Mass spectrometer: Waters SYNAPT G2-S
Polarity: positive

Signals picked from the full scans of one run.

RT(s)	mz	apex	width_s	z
40	231.098	4.9e4	3	1
40	196.061	2.6e4	3	-
40	409.020	1.9e4	4	1
40	213.087	1.2e4	3	-
40	361.172	1.1e4	6	1
41	469.106	5.3e4	3	-
41	186.088	3.1e4	3	-
41	267.059	2.9e4	3	-
41	209.056	2.7e4	3	1
41	507.062	9.6e3	3	-
42	217.130	1.7e5	4	-
42	204.123	5.1e4	5	-
42	321.115	1.1e4	4	1
42	269.125	1.0e4	5	-
42	191.046	9.9e3	3	-
43	158.118	2.1e6	3	1
43	139.051	1.9e5	4	1
43	314.124	6.8e4	3	1
43	150.078	5.5e4	3	-
43	259.129	3.9e4	5	-
43	130.087	3.4e4	7	1
43	195.113	2.4e4	4	-
43	169.036	1.9e4	4	-
43	188.103	1.8e4	4	-
43	138.092	1.6e4	4	-
43	356.134	1.6e4	5	1
43	213.124	1.3e4	5	-
43	121.065	1.3e4	6	-
43	245.150	1.1e4	4	-
44	166.073	2.1e5	3	-
44	123.056	1.2e5	3	-
44	229.155	8.2e4	3	-
44	190.119	2.4e4	5	1
44	283.140	2.1e4	4	-
44	230.125	1.9e4	3	-
44	207.113	1.7e4	3	-
44	343.161	1.6e4	6	1
44	262.129	1.2e4	6	-
45	301.151	6.9e4	4	1
45	228.098	5.4e4	4	1
45	342.155	2.8e4	3	-
45	215.016	2.1e4	4	-
45	409.019	1.4e4	5	-
45	290.124	1.0e4	9	-
46	130.050	2.5e4	4	-
46	212.053	2.1e4	3	-
46	182.081	1.8e4	3	-
48	255.134	1.3e5	4	-
48	202.119	1.3e5	6	1
48	126.092	2.7e4	6	-
48	340.063	1.8e4	5	1
48	294.101	1.6e4	5	-
48	311.037	1.4e4	6	1
48	113.024	1.3e4	7	-
48	126.055	1.2e4	8	-
48	210.113	1.1e4	5	-
48	327.011	1.0e4	6	1
48	276.090	9.9e3	5	-
48	342.119	9.8e3	3	-
48	159.077	9.7e3	5	-
49	332.134	9.7e4	4	-
51	301.151	4.5e4	4	-
51	166.073	1.5e4	6	-
51	158.093	1.5e4	4	-
51	259.129	1.2e4	5	-
51	184.108	1.2e4	4	-
51	230.114	1.0e4	7	-
52	285.156	4.7e4	3	-
52	142.050	2.3e4	4	-
52	264.054	1.7e4	5	-
52	456.153	1.1e4	4	-
52	256.082	9.9e3	5	-
52	200.038	9.8e3	5	-
53	344.134	3.0e4	3	-
53	168.102	2.4e4	3	-
53	136.076	2.3e4	3	-
53	182.081	2.2e4	4	-
53	241.155	1.7e4	14	1
53	165.055	1.7e4	3	-
53	238.094	1.6e4	4	-
53	151.076	1.4e4	3	-
53	119.050	1.3e4	3	-
53	123.045	1.1e4	3	-
53	147.044	1.0e4	3	-
53	314.124	9.6e3	7	-
54	170.082	2.8e4	6	1
54	160.108	2.0e4	4	1
54	200.103	1.5e4	3	-
54	384.151	1.0e4	4	1
55	353.134	7.0e4	3	1
55	235.119	3.3e4	3	-
55	336.108	1.6e4	3	-
55	160.076	1.1e4	3	-
55	177.102	9.6e3	4	-
56	271.140	1.3e6	4	1
56	204.134	5.2e4	4	-
56	229.129	3.1e4	4	-
56	166.098	1.9e4	6	-
56	297.058	1.3e4	4	-
57	252.073	4.6e4	3	1
